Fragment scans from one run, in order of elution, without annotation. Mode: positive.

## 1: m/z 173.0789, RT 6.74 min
* 173.0797[100]
* 151.9346[8]
* 150.0167[5]
* 149.0136[10]
* 135.0257[12]
* 133.0017[15]
* 132.0044[22]
* 130.9899[12]
* 115.0333[7]
* 115.0002[8]
* 113.0200[9]
* 104.0099[7]

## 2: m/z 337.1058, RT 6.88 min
* 337.1043[100]
* 335.1945[15]
* 326.3920[4]
* 326.1772[12]
* 303.0964[5]
* 289.1922[34]
* 287.1191[4]
* 285.1548[4]
* 263.1998[4]
* 263.0013[15]
* 261.9804[4]
* 257.1454[5]
* 205.1142[4]
* 195.1234[5]
* 189.1561[4]
* 176.1068[8]
* 154.1565[9]
* 151.0077[4]
* 149.0231[5]
* 131.0033[9]
* 129.0721[6]
* 76.0392[4]

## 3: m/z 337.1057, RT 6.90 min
* 337.1060[100]
* 335.3231[6]
* 335.2005[32]
* 320.1765[5]
* 317.6769[5]
* 316.1585[9]
* 293.1560[6]
* 292.1868[6]
* 289.1944[13]
* 284.0758[5]
* 261.1961[7]
* 256.9253[5]
* 248.0018[5]
* 208.1402[6]
* 189.1668[4]
* 154.8117[5]
* 154.1628[4]
* 151.0150[7]
* 136.1127[5]
* 126.0979[4]
* 124.0776[4]
* 110.1050[5]

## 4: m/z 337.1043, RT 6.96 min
* 337.1059[100]
* 335.2161[5]
* 319.1240[5]
* 318.9625[4]
* 299.1705[9]
* 270.9655[7]
* 269.9845[7]
* 264.9767[5]
* 263.0034[13]
* 262.9659[7]
* 237.0908[5]
* 232.9859[5]
* 230.0201[5]
* 205.0433[4]
* 202.9611[6]
* 200.9703[6]
* 187.9919[5]
* 186.9844[6]
* 177.1087[5]
* 167.0252[8]
* 155.0706[5]
* 136.0091[4]

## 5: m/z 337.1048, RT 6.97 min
* 337.1034[100]
* 335.2196[21]
* 335.1234[10]
* 319.2820[7]
* 312.9671[11]
* 292.1409[12]
* 281.0076[10]
* 275.9814[12]
* 272.1623[11]
* 269.9717[12]
* 257.1105[9]
* 247.0830[7]
* 246.0894[10]
* 246.0727[8]
* 241.9748[8]
* 211.0146[17]
* 181.9901[7]
* 161.1311[9]
* 151.0081[12]
* 134.9963[7]
* 131.0003[17]
* 95.0851[9]

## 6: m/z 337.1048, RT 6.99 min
* 337.1034[100]
* 335.2691[3]
* 335.2162[8]
* 334.9630[4]
* 327.0455[6]
* 298.0370[6]
* 297.1312[3]
* 281.0049[4]
* 262.9996[16]
* 248.9502[6]
* 236.1047[6]
* 229.0708[6]
* 208.1952[4]
* 163.1142[8]
* 157.1237[3]
* 151.0742[5]
* 151.0068[5]
* 149.0098[5]
* 130.9987[7]
* 109.0267[7]

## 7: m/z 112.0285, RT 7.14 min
* 112.0280[100]
* 108.9576[3]
* 99.0205[20]
* 97.0056[2]
* 93.0203[38]
* 90.9513[4]
* 90.0174[4]
* 84.0157[9]
* 74.9918[4]

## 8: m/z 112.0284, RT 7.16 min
* 112.0285[100]
* 109.0181[4]
* 106.0334[4]
* 106.0139[4]
* 99.0181[12]
* 97.0094[3]
* 93.0218[26]
* 90.9659[4]
* 90.0150[7]
* 88.0027[3]
* 84.0162[7]

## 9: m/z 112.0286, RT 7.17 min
* 112.0283[100]
* 108.0245[3]
* 107.0156[5]
* 106.0181[7]
* 103.0225[5]
* 99.0221[16]
* 97.0284[8]
* 97.0140[4]
* 93.0210[43]
* 90.0117[6]
* 79.0201[3]
* 75.0076[2]

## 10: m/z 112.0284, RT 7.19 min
* 112.0282[100]
* 107.0178[4]
* 100.0198[5]
* 99.0176[6]
* 93.0200[53]
* 90.9469[4]
* 90.0149[4]
* 88.0234[5]
* 85.9151[3]
* 84.0113[4]

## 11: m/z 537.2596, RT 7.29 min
* 537.2578[4]
* 535.4986[3]
* 438.2303[3]
* 437.4799[3]
* 437.1921[5]
* 436.9848[3]
* 430.8459[3]
* 417.2240[5]
* 416.2171[25]
* 415.2129[100]
* 281.1371[10]
* 147.0632[4]
* 136.0841[6]
* 135.0793[34]
* 129.0537[5]
* 124.0564[10]
* 123.0546[94]
* 120.0893[8]
* 119.0848[89]
* 107.0860[7]
* 103.0405[3]
* 83.0480[4]

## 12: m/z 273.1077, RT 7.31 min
* 273.1081[100]
* 245.0911[16]
* 244.0825[11]
* 240.1649[15]
* 236.0856[23]
* 227.0860[11]
* 221.0345[15]
* 215.0659[20]
* 206.0623[19]
* 203.0205[26]
* 191.0249[25]
* 169.0529[27]
* 167.0203[16]
* 148.0378[52]
* 139.0335[30]
* 135.0822[38]
* 131.0000[14]
* 126.0270[23]
* 119.0857[76]
* 111.0220[20]
* 107.0871[16]
* 86.9773[12]

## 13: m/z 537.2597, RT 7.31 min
* 537.2570[4]
* 437.1961[3]
* 434.6881[2]
* 433.2720[2]
* 416.2163[13]
* 415.2118[71]
* 415.1430[3]
* 387.2876[3]
* 370.2785[2]
* 281.1420[12]
* 227.9966[3]
* 145.0992[3]
* 135.0803[27]
* 133.0659[7]
* 124.0609[10]
* 123.0551[97]
* 121.0955[2]
* 120.0882[7]
* 119.0851[100]

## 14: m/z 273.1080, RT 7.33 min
* 273.1096[94]
* 245.0969[25]
* 244.9598[16]
* 227.0854[16]
* 209.0332[21]
* 206.0692[100]
* 198.9606[15]
* 187.0620[15]
* 165.1981[20]
* 149.0105[24]
* 148.0356[23]
* 139.0327[50]
* 135.0825[37]
* 131.0083[16]
* 130.0439[15]
* 130.0303[14]
* 126.0592[17]
* 126.0307[23]
* 120.0139[17]
* 117.0233[38]
* 111.0250[17]
* 109.0230[15]

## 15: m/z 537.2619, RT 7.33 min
* 535.2762[2]
* 446.2930[2]
* 437.1988[3]
* 418.4442[2]
* 416.2184[17]
* 415.2129[72]
* 415.1643[4]
* 405.2969[2]
* 320.0679[2]
* 295.1215[2]
* 282.1514[3]
* 281.1381[15]
* 163.0481[3]
* 147.0670[6]
* 136.0824[3]
* 135.0800[24]
* 129.0534[4]
* 124.0586[8]
* 123.0550[100]
* 120.0887[9]
* 119.0851[73]
* 107.0835[5]

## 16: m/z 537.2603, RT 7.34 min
* 519.5684[3]
* 513.7814[3]
* 499.8282[2]
* 447.0855[3]
* 417.2166[5]
* 416.2137[25]
* 415.2112[70]
* 397.1880[2]
* 357.9458[2]
* 356.8994[2]
* 354.9623[2]
* 326.0187[3]
* 281.1415[17]
* 272.9970[3]
* 213.1598[3]
* 135.0797[14]
* 129.0449[2]
* 124.0592[8]
* 123.0556[100]
* 120.0959[5]
* 119.0862[74]
* 107.0877[4]

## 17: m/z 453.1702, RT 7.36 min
* 453.1697[100]
* 438.2068[6]
* 437.3395[11]
* 399.4805[8]
* 364.9785[9]
* 320.1153[8]
* 318.9933[7]
* 310.9933[6]
* 308.1063[7]
* 306.9853[7]
* 265.0924[6]
* 263.0398[6]
* 260.0335[7]
* 244.9966[6]
* 212.9610[7]
* 210.9746[7]
* 185.0014[7]
* 184.0713[12]
* 137.0097[6]
* 125.0955[8]
* 119.0843[7]
* 115.0438[6]

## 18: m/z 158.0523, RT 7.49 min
* 149.9866[6]
* 149.0119[13]
* 144.9739[13]
* 139.9672[11]
* 133.9732[15]
* 131.9770[14]
* 125.0037[10]
* 121.0361[14]
* 113.0279[11]
* 112.0709[13]
* 112.0280[100]
* 111.8923[15]
* 93.0219[23]

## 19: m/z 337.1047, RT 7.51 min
* 337.1052[100]
* 335.2236[14]
* 320.9823[7]
* 287.1382[5]
* 275.0471[7]
* 270.9662[6]
* 264.9283[6]
* 263.0132[14]
* 262.9801[6]
* 257.9987[11]
* 255.9968[8]
* 255.9603[8]
* 221.0456[6]
* 191.0244[6]
* 187.1035[9]
* 183.9614[6]
* 169.0188[5]
* 167.0237[7]
* 160.9785[7]
* 133.0631[8]
* 130.1407[8]
* 89.0596[7]

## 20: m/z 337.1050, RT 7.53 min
* 337.1025[100]
* 335.2162[22]
* 307.6693[8]
* 294.9986[7]
* 271.0298[5]
* 264.9294[5]
* 263.0098[20]
* 256.2728[7]
* 255.0010[5]
* 248.9824[5]
* 241.9990[8]
* 234.2291[5]
* 215.0468[5]
* 214.9388[8]
* 207.9831[6]
* 195.9703[9]
* 180.9543[5]
* 169.1045[7]
* 153.1226[6]
* 151.0091[7]
* 130.9983[5]
* 101.0958[5]

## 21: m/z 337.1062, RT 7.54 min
* 337.1039[100]
* 335.2199[12]
* 335.1689[6]
* 319.0136[4]
* 303.1112[5]
* 295.0753[4]
* 292.1053[6]
* 291.1434[6]
* 263.0055[13]
* 262.9140[5]
* 255.9963[7]
* 249.0184[5]
* 244.9942[4]
* 240.1061[4]
* 219.1253[4]
* 216.9940[5]
* 180.9546[4]
* 167.0202[7]
* 165.0915[5]
* 163.1514[5]
* 150.0181[7]
* 133.0619[5]

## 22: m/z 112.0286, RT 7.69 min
* 112.0279[100]
* 102.0262[2]
* 99.0203[15]
* 99.0047[3]
* 98.0073[2]
* 97.0292[5]
* 96.9673[2]
* 93.0220[18]
* 90.0117[6]
* 88.0176[2]
* 84.0161[3]
* 75.0132[4]

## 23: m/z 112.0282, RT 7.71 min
* 112.0274[100]
* 107.0148[2]
* 103.0250[8]
* 102.0260[6]
* 102.0129[3]
* 100.0149[4]
* 99.0214[8]
* 97.0109[13]
* 94.9192[4]
* 93.0213[24]
* 88.9999[6]
* 84.0156[8]
* 81.0055[3]

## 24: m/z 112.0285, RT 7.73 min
* 112.0291[100]
* 110.0160[5]
* 102.0259[15]
* 99.0193[33]
* 97.0088[5]
* 93.0199[22]
* 90.0118[8]
* 89.0013[6]
* 84.0159[19]
* 75.0103[13]

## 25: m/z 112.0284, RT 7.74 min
* 112.0279[100]
* 109.0227[8]
* 106.0113[6]
* 103.0304[8]
* 99.0167[23]
* 98.0022[6]
* 93.0198[52]
* 90.0138[4]
* 88.0259[8]
* 88.0026[4]
* 84.0158[11]
* 83.0105[3]

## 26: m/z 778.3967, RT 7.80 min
* 778.4003[100]
* 760.3975[11]
* 726.3928[5]
* 580.3269[16]
* 563.3235[7]
* 562.3218[6]
* 535.3352[5]
* 533.3057[17]
* 532.3093[49]
* 516.3063[6]
* 514.2950[17]
* 436.2851[5]
* 314.2760[8]
* 313.2739[51]
* 294.0739[6]
* 220.0367[4]
* 188.0893[13]
* 170.0850[5]
* 157.1362[5]
* 152.0723[9]
* 140.0702[12]
* 122.0596[8]

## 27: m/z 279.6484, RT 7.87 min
* 277.0468[14]
* 258.0395[14]
* 250.1068[15]
* 242.1068[16]
* 240.1018[94]
* 239.0992[13]
* 239.0366[19]
* 236.0153[19]
* 224.9482[17]
* 217.9837[14]
* 189.0367[16]
* 188.9621[13]
* 184.0729[100]
* 180.9596[24]
* 166.0539[25]
* 162.9451[20]
* 149.1397[32]
* 132.9983[14]
* 131.0021[32]
* 125.0000[41]
* 95.0850[14]
* 91.0557[17]

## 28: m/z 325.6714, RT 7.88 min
* 319.2012[100]
* 314.0369[28]
* 300.1582[58]
* 297.0607[30]
* 280.2747[32]
* 280.1567[80]
* 280.0737[40]
* 276.9507[28]
* 272.0969[33]
* 271.1420[27]
* 266.2979[32]
* 259.1254[28]
* 257.9512[32]
* 240.1004[71]
* 224.1065[41]
* 184.9459[26]
* 184.0730[82]
* 181.0237[35]
* 177.0616[27]
* 125.0009[27]
* 95.0867[39]
* 86.0932[28]

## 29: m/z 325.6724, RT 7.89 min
* 319.1987[29]
* 314.0677[16]
* 308.1183[21]
* 300.1653[28]
* 283.2981[15]
* 280.1443[100]
* 280.1107[39]
* 277.9346[21]
* 277.1471[26]
* 274.0343[16]
* 271.0937[17]
* 257.9007[16]
* 240.1009[69]
* 237.1077[16]
* 197.9789[16]
* 191.0240[16]
* 184.0763[94]
* 181.0284[15]
* 162.0035[15]
* 135.9146[16]
* 118.9205[26]
* 86.1105[15]

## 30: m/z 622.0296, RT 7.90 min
* 622.0291[100]
* 604.2979[4]
* 603.2923[10]
* 558.0255[6]
* 540.0070[12]
* 441.2480[6]
* 393.9655[5]
* 362.2700[8]
* 361.2749[52]
* 361.2226[5]
* 335.0803[7]
* 288.2371[4]
* 287.2437[13]
* 269.2250[4]
* 261.0415[5]
* 246.9235[6]
* 243.9394[5]
* 203.1775[6]
* 161.0975[4]
* 155.0108[7]
* 98.9833[4]
* 81.0694[5]

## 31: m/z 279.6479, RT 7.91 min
* 245.0307[16]
* 241.1062[16]
* 240.1018[88]
* 239.0340[19]
* 224.1119[27]
* 216.9825[49]
* 209.0260[15]
* 198.9719[37]
* 193.0411[23]
* 184.9861[15]
* 184.0731[100]
* 179.1403[16]
* 146.0148[21]
* 137.1049[22]
* 136.9956[19]
* 130.9985[24]
* 125.1305[26]
* 125.0014[79]
* 112.0277[27]
* 110.9743[17]
* 105.1113[16]
* 86.0964[33]

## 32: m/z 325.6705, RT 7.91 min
* 324.1370[32]
* 309.1896[17]
* 280.1506[100]
* 279.8734[36]
* 279.8311[28]
* 261.2108[18]
* 250.0762[20]
* 244.0238[33]
* 241.0414[18]
* 240.0931[43]
* 213.0487[17]
* 210.1206[21]
* 199.9787[19]
* 196.0091[28]
* 184.0745[79]
* 173.0692[20]
* 138.1120[23]
* 136.9357[25]
* 124.9964[20]
* 118.9059[20]
* 98.1113[21]
* 87.0969[17]

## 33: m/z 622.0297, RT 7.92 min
* 622.0306[100]
* 603.2922[9]
* 575.8087[5]
* 575.3162[6]
* 540.0021[5]
* 477.9840[6]
* 362.2792[14]
* 361.2742[55]
* 335.0816[4]
* 317.0638[6]
* 311.9428[4]
* 288.2427[4]
* 287.2372[9]
* 274.9347[4]
* 269.2293[5]
* 240.1069[6]
* 199.1475[6]
* 184.0777[8]
* 155.0110[6]
* 127.0396[4]
* 119.0863[4]
* 98.9845[5]

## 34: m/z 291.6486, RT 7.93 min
* 276.0573[15]
* 262.9472[15]
* 262.0998[23]
* 246.0800[15]
* 240.1020[61]
* 228.9801[15]
* 216.9805[28]
* 216.0615[16]
* 209.1222[15]
* 198.9657[21]
* 184.0751[100]
* 180.9593[31]
* 166.9814[16]
* 157.1266[17]
* 154.9413[24]
* 149.0109[15]
* 136.9270[19]
* 131.0849[19]
* 124.9967[61]
* 119.9257[14]
* 118.9161[15]
* 86.0961[42]

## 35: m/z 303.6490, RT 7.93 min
* 295.1445[12]
* 279.1282[11]
* 278.9122[11]
* 274.1123[12]
* 248.9540[13]
* 243.0908[11]
* 241.1060[14]
* 240.0990[100]
* 209.1166[12]
* 209.0644[12]
* 198.9707[17]
* 184.0715[64]
* 180.9568[21]
* 169.9893[14]
* 162.9496[19]
* 124.9998[45]
* 118.9197[33]
* 115.0357[12]
* 104.1046[11]
* 98.9783[13]
* 88.0384[17]
* 86.0988[13]

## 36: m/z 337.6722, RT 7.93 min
* 301.1498[24]
* 293.1534[36]
* 292.1476[67]
* 268.0141[20]
* 263.0053[23]
* 244.0275[19]
* 241.0742[17]
* 240.0996[100]
* 221.1522[18]
* 198.9697[50]
* 184.9370[27]
* 184.0750[66]
* 184.0388[32]
* 182.0290[32]
* 181.0521[20]
* 163.0166[26]
* 156.9822[22]
* 151.0976[24]
* 125.0031[16]
* 111.0054[31]
* 107.0857[23]
* 88.0368[28]

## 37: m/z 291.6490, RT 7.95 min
* 283.1361[65]
* 268.0841[44]
* 264.1711[50]
* 240.0988[100]
* 240.0667[40]
* 228.9754[53]
* 205.0910[37]
* 204.9285[44]
* 201.9766[39]
* 198.9707[42]
* 198.0016[52]
* 184.0769[81]
* 183.9501[42]
* 169.1037[68]
* 166.0622[39]
* 162.1391[73]
* 159.0228[37]
* 151.0906[47]
* 136.9302[44]
* 109.0985[52]
* 104.1088[42]
* 85.1013[37]

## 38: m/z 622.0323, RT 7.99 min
* 622.0307[100]
* 619.3984[2]
* 619.3580[5]
* 558.0060[3]
* 540.0044[5]
* 534.3097[4]
* 477.9882[3]
* 475.9917[2]
* 361.2751[13]
* 331.9501[5]
* 290.9303[3]
* 289.9428[3]
* 267.9474[4]
* 248.9919[2]
* 247.9316[2]
* 246.9279[2]
* 245.9383[4]
* 227.9896[2]
* 223.0468[2]
* 212.9160[3]
* 189.0961[3]
* 134.0454[2]

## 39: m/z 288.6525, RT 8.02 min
* 287.1237[39]
* 282.0153[30]
* 280.1622[31]
* 277.0873[36]
* 271.9668[19]
* 270.9699[20]
* 256.0034[28]
* 240.0969[47]
* 237.9946[34]
* 235.0751[26]
* 228.9878[24]
* 195.0011[26]
* 184.0727[77]
* 162.9464[20]
* 146.9877[19]
* 134.9671[19]
* 130.9939[18]
* 115.0564[20]
* 104.1076[100]
* 94.0712[20]
* 93.0681[41]
* 85.1059[18]

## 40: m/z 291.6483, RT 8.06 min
* 253.1125[35]
* 249.9811[33]
* 241.1095[41]
* 224.0959[35]
* 218.0680[35]
* 216.0091[37]
* 208.0153[40]
* 201.2580[27]
* 190.9704[41]
* 184.0758[59]
* 167.0168[52]
* 154.9438[29]
* 150.0043[29]
* 149.0158[27]
* 125.0021[82]
* 119.0874[32]
* 112.9892[41]
* 104.1087[100]
* 99.1178[37]
* 97.0635[26]
* 93.0671[40]
* 86.0944[44]

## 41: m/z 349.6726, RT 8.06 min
* 327.6534[37]
* 315.1411[17]
* 313.1691[16]
* 304.1463[100]
* 299.1375[13]
* 296.1427[12]
* 295.1454[12]
* 294.1170[15]
* 281.0548[12]
* 241.0542[19]
* 240.0998[12]
* 233.1358[13]
* 216.9736[12]
* 195.9637[14]
* 185.0788[14]
* 184.0691[43]
* 167.0216[12]
* 136.9321[23]
* 130.0750[13]
* 105.1162[16]
* 104.1059[26]
* 86.0940[12]

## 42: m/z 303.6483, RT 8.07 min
* 301.9955[29]
* 295.1392[31]
* 277.1583[51]
* 277.1078[31]
* 267.1781[35]
* 262.9557[39]
* 249.0435[32]
* 245.9817[34]
* 229.8378[49]
* 210.9668[53]
* 198.0514[40]
* 193.0342[31]
* 185.0779[31]
* 184.0772[100]
* 181.0283[51]
* 171.0137[36]
* 157.9885[39]
* 107.0875[34]
* 107.0679[29]
* 104.1061[100]
* 93.0708[39]
* 86.0973[56]

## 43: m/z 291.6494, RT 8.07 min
* 276.0674[27]
* 271.0731[41]
* 265.1678[30]
* 263.0980[30]
* 258.0448[27]
* 255.1349[25]
* 255.1050[50]
* 251.0573[50]
* 240.0948[27]
* 239.0117[38]
* 236.9811[31]
* 216.9692[27]
* 205.0927[55]
* 184.0729[100]
* 180.9595[67]
* 177.1676[34]
* 167.0432[20]
* 155.9718[22]
* 154.9455[22]
* 104.1056[39]
* 95.0838[58]

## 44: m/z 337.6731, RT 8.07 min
* 313.6634[20]
* 301.1321[21]
* 293.8879[25]
* 292.1542[91]
* 280.9295[21]
* 266.9471[22]
* 264.9000[22]
* 259.0236[26]
* 256.0232[23]
* 253.1070[24]
* 245.0160[20]
* 236.9430[19]
* 213.9602[19]
* 198.9725[25]
* 185.0808[24]
* 184.0737[100]
* 157.9917[27]
* 130.9989[22]
* 125.0003[20]
* 104.1089[31]
* 83.0856[27]
* 81.0654[24]

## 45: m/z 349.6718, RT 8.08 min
* 344.8714[21]
* 335.0110[21]
* 323.0786[20]
* 307.1393[20]
* 306.8624[24]
* 304.1470[100]
* 303.8618[22]
* 303.8345[19]
* 276.9872[24]
* 241.1027[17]
* 240.1099[17]
* 231.9971[21]
* 223.0449[17]
* 210.9756[35]
* 197.0474[17]
* 190.1752[19]
* 184.0727[21]
* 172.0104[20]
* 169.1192[28]
* 124.9965[23]
* 104.1065[17]
* 95.0902[17]

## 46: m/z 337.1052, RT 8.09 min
* 337.1033[100]
* 335.2688[9]
* 335.2148[7]
* 301.1549[14]
* 300.6766[15]
* 295.0770[7]
* 292.1547[7]
* 283.1475[9]
* 275.0861[7]
* 247.0501[8]
* 239.0219[7]
* 223.0553[9]
* 198.9685[7]
* 188.9204[7]
* 184.0716[9]
* 182.0368[9]
* 177.0713[8]
* 165.0416[6]
* 155.0056[7]
* 151.0982[7]
* 118.9278[11]
* 99.1154[9]

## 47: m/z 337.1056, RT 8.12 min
* 337.1065[100]
* 335.2100[7]
* 325.2850[9]
* 317.1307[9]
* 311.0510[8]
* 309.9537[5]
* 292.1466[8]
* 267.9983[12]
* 266.9445[5]
* 263.0056[7]
* 255.0090[8]
* 249.1792[5]
* 239.0441[6]
* 236.1677[6]
* 229.2130[5]
* 220.9636[7]
* 199.9771[5]
* 184.0699[5]
* 169.0188[14]
* 168.9846[6]
* 157.0178[6]
* 155.0433[8]

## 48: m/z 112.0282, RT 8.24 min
* 112.0287[100]
* 110.0154[4]
* 109.0173[5]
* 108.0230[5]
* 106.0183[3]
* 102.0241[6]
* 99.0200[15]
* 98.0018[5]
* 97.0091[13]
* 93.0207[33]
* 88.9973[4]
* 84.0177[3]

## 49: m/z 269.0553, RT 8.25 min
* 255.0006[20]
* 246.9866[27]
* 240.0974[25]
* 239.0408[27]
* 229.9826[27]
* 212.1375[22]
* 206.0188[22]
* 192.9433[25]
* 190.9618[23]
* 184.0754[100]
* 177.0070[48]
* 167.0484[26]
* 167.0216[63]
* 166.0065[24]
* 163.1154[33]
* 158.0412[28]
* 154.9454[21]
* 149.0161[46]
* 136.0496[24]
* 131.0023[20]
* 104.1086[43]
* 99.0215[28]

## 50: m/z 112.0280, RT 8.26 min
* 112.0282[100]
* 109.0192[18]
* 107.0150[6]
* 106.0177[11]
* 103.0223[6]
* 99.0205[26]
* 98.0035[11]
* 97.0086[15]
* 93.0203[28]
* 90.0178[8]
* 88.0038[5]
* 79.9955[6]

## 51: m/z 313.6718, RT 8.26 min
* 313.6713[100]
* 297.1620[5]
* 286.1530[6]
* 277.1515[43]
* 246.9909[4]
* 240.0982[5]
* 239.0450[4]
* 228.9816[7]
* 210.9692[6]
* 206.9426[7]
* 184.0727[32]
* 167.0480[6]
* 167.0237[7]
* 158.0350[5]
* 154.9470[5]
* 149.0105[15]
* 139.0311[6]
* 136.9333[14]
* 135.8985[4]
* 131.0033[15]
* 130.0247[4]
* 104.1079[11]

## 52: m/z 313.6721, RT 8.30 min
* 313.6718[100]
* 296.0692[5]
* 293.1488[6]
* 286.1555[16]
* 277.1570[40]
* 240.1022[16]
* 228.9785[5]
* 216.9789[15]
* 210.9795[5]
* 198.9703[10]
* 184.0737[39]
* 180.9573[10]
* 172.9558[5]
* 167.0245[5]
* 158.0414[8]
* 154.9435[9]
* 149.0591[7]
* 149.0128[10]
* 136.9313[8]
* 118.9220[7]
* 104.1041[6]
* 86.0987[6]

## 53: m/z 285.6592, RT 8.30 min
* 277.1539[100]
* 276.8587[23]
* 273.0058[53]
* 260.0934[26]
* 256.1515[38]
* 246.9459[23]
* 244.1380[30]
* 237.9950[25]
* 223.0154[26]
* 216.9860[26]
* 184.0749[68]
* 176.9569[40]
* 172.9574[26]
* 162.9454[37]
* 152.0538[25]
* 136.9322[26]
* 118.9205[30]
* 112.9865[38]
* 109.1015[41]
* 93.0678[33]
* 83.0498[30]
* 80.0564[35]

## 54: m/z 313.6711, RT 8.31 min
* 313.6722[100]
* 296.0571[9]
* 293.1475[8]
* 286.1606[10]
* 277.1588[28]
* 240.0993[8]
* 239.0468[9]
* 228.9750[14]
* 210.9577[7]
* 198.9575[7]
* 198.1531[7]
* 184.0730[29]
* 158.0425[8]
* 151.0581[6]
* 149.0591[18]
* 149.0135[13]
* 137.1361[6]
* 136.9318[8]
* 131.0017[13]
* 124.9973[11]
* 118.9243[7]
* 104.1060[13]

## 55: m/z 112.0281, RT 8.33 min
* 112.0280[100]
* 109.0255[2]
* 106.0815[4]
* 106.0160[11]
* 100.0109[6]
* 99.0199[11]
* 98.0058[3]
* 97.0293[4]
* 97.0095[14]
* 93.0195[29]
* 92.9978[3]
* 90.1203[3]
* 88.9994[3]
* 88.0063[4]
* 84.0849[3]
* 84.0145[11]
* 81.0141[2]

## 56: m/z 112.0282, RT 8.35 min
* 112.0289[100]
* 109.0179[5]
* 106.0141[8]
* 100.0316[4]
* 100.0113[9]
* 99.0208[14]
* 99.0031[4]
* 98.0033[6]
* 97.0085[14]
* 93.0220[24]
* 90.0142[6]
* 88.0037[20]
* 84.0393[6]
* 84.0160[5]
* 84.0012[5]
* 81.0124[4]

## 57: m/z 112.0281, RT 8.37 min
* 112.0284[100]
* 110.0172[4]
* 109.0200[13]
* 107.0137[15]
* 106.0158[14]
* 105.9950[6]
* 105.8469[3]
* 103.9529[8]
* 102.0272[9]
* 101.0058[8]
* 100.0131[8]
* 99.0219[27]
* 97.0321[11]
* 97.0102[22]
* 94.0151[7]
* 93.0217[12]
* 90.0167[14]
* 88.0184[8]
* 85.9521[8]
* 84.0128[6]

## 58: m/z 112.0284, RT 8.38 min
* 112.0285[100]
* 110.0185[8]
* 109.0165[4]
* 107.0132[4]
* 106.0152[4]
* 101.0098[4]
* 100.0157[4]
* 99.9910[3]
* 99.0237[13]
* 98.0047[4]
* 97.0088[8]
* 93.0205[15]
* 90.9436[2]
* 88.0062[4]
* 86.9735[5]
* 84.0140[15]

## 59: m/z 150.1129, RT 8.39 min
* 150.1143[100]
* 135.9675[5]
* 132.0966[9]
* 110.0095[7]
* 107.9327[8]
* 105.0339[6]
* 87.0404[10]

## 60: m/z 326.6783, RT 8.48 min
* 326.6777[100]
* 296.0367[43]
* 291.3086[48]
* 290.1640[83]
* 289.2513[38]
* 288.2934[36]
* 288.0508[35]
* 281.1600[83]
* 260.0949[43]
* 240.0322[83]
* 228.9792[52]
* 191.0305[43]
* 184.0719[59]
* 170.1581[38]
* 162.9462[36]
* 154.9403[52]
* 151.0742[36]
* 136.9343[46]
* 104.1022[49]
* 98.0599[43]
* 97.0959[60]
* 95.0876[38]

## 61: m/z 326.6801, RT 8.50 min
* 299.1004[80]
* 296.1675[38]
* 293.2556[47]
* 293.0078[45]
* 290.1659[100]
* 280.9373[53]
* 273.0057[36]
* 265.0177[47]
* 261.1825[36]
* 240.0981[53]
* 230.9900[49]
* 228.9787[58]
* 216.9772[38]
* 184.0757[89]
* 149.0112[42]
* 130.9987[44]
* 125.1026[60]
* 114.0295[56]
* 112.9840[42]
* 104.1008[40]
* 87.0431[44]
* 79.0530[53]

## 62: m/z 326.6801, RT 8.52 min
* 302.1223[51]
* 296.3219[53]
* 292.1596[40]
* 291.1593[56]
* 289.7727[42]
* 285.1110[40]
* 281.1606[44]
* 271.0901[42]
* 270.7925[44]
* 265.2574[42]
* 260.0007[79]
* 248.0110[39]
* 242.9845[44]
* 240.1043[89]
* 240.0368[44]
* 235.9939[100]
* 224.1017[51]
* 219.1865[44]
* 191.0219[70]
* 184.0750[44]
* 154.9276[84]
* 123.1177[49]

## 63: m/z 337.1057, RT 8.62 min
* 337.1076[100]
* 335.2169[24]
* 333.1724[7]
* 321.9029[7]
* 303.6766[7]
* 293.1699[11]
* 290.1487[11]
* 286.0119[7]
* 284.8966[9]
* 281.0210[8]
* 273.1620[8]
* 263.0137[10]
* 246.9973[9]
* 229.0793[8]
* 223.0501[8]
* 219.1396[8]
* 190.9533[7]
* 173.1297[8]
* 171.9866[8]
* 167.0670[8]
* 167.0284[7]
* 143.0446[7]

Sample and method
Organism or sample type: Mus musculus
Acquired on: maXis
Treatment: poly I:C, Streptococcus
Material: liver
Title: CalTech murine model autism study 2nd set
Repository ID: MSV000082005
